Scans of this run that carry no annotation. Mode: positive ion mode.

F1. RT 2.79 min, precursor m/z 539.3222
strong (>30%): 147.0442 171.1469 206.1179 539.3233
medium (5-30%): 271.0507 271.8873 277.1902 278.1902 333.1590 381.1693 393.2808 394.3101 478.8930 479.5123

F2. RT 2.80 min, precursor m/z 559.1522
strong (>30%): 162.0553 190.0495 208.0584 352.1035
medium (5-30%): 118.0840 163.0572 274.9631 291.0262 301.0624 353.1064 375.3919 417.0919 423.5196 482.1474

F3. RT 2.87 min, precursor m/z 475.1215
strong (>30%): 107.0495
medium (5-30%): 108.0425 111.0853 130.0476 136.0172 152.0237 164.0413 200.0207 223.0167 229.1648 269.1053 290.1190 329.0710 468.2218

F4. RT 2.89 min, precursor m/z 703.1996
strong (>30%): 162.0547 703.1915
medium (5-30%): 186.0582 190.0482 191.0512 208.0586 262.0700 316.0812 323.0857 334.0927 335.0984 481.1579 573.4823 644.0216

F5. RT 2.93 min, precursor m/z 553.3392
strong (>30%): 553.3412
medium (5-30%): 103.0547 206.1223 215.1332 268.9373 341.0415 380.2358 404.2488 407.1046 438.9909 502.1168 506.4377 509.3119 551.3020

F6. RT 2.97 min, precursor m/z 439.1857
strong (>30%): 439.1865
medium (5-30%): 137.0625 201.0593 207.0699 208.1017 220.0218 245.0657 291.0653 294.2091 323.0873 331.1400 380.1157 422.1621 423.1662

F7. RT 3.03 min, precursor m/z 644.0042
strong (>30%): 644.0135
medium (5-30%): 237.0760 345.0812 347.4156 371.2296 447.5410 457.4350 486.5545 518.0126 519.1713 527.1419 537.5856 562.2051 640.7881

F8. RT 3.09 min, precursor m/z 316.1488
strong (>30%): 149.0596
medium (5-30%): 86.0143 105.0343 121.0634 148.8945 159.0775 160.1325 186.9389 218.0554 221.1345 231.1133 256.0925 273.0084 316.1518

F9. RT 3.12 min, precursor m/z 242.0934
strong (>30%): 137.0608 242.0924
medium (5-30%): 113.0857 122.0419 145.0231 151.0078 160.9899 161.0721 197.0143 211.0388 215.0236 215.0734 229.0805
weak (<5%): 176.0625

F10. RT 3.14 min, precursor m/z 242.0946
strong (>30%): 137.0595 242.0934
medium (5-30%): 122.0424 158.0323 160.9940 161.0603 176.0622 180.0077 197.0126 215.0205 215.0639 216.0316 229.0909 236.1288

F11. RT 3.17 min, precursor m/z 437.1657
strong (>30%): 378.0986 420.1478 437.1700
medium (5-30%): 147.0463 262.0612 277.0462 306.0495 318.0172 318.0612 328.0608 349.0772 379.1003 380.0980 421.1512

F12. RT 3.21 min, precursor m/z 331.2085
strong (>30%): 331.2065
medium (5-30%): 149.0636 151.0384 242.1201 249.0891 301.1227 329.1608 329.1873
weak (<5%): 134.0983 226.9343 250.9449 273.1548 284.9305 291.1434

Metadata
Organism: Homo sapiens
Instrument: impact
Sample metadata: time: day 24; extract: ethanol-water (9:1); material: feces; clinical group: healthy; method: C18 reverse phase, ESI positive, Maxis Impact HD
Project: Malawi Legume Study
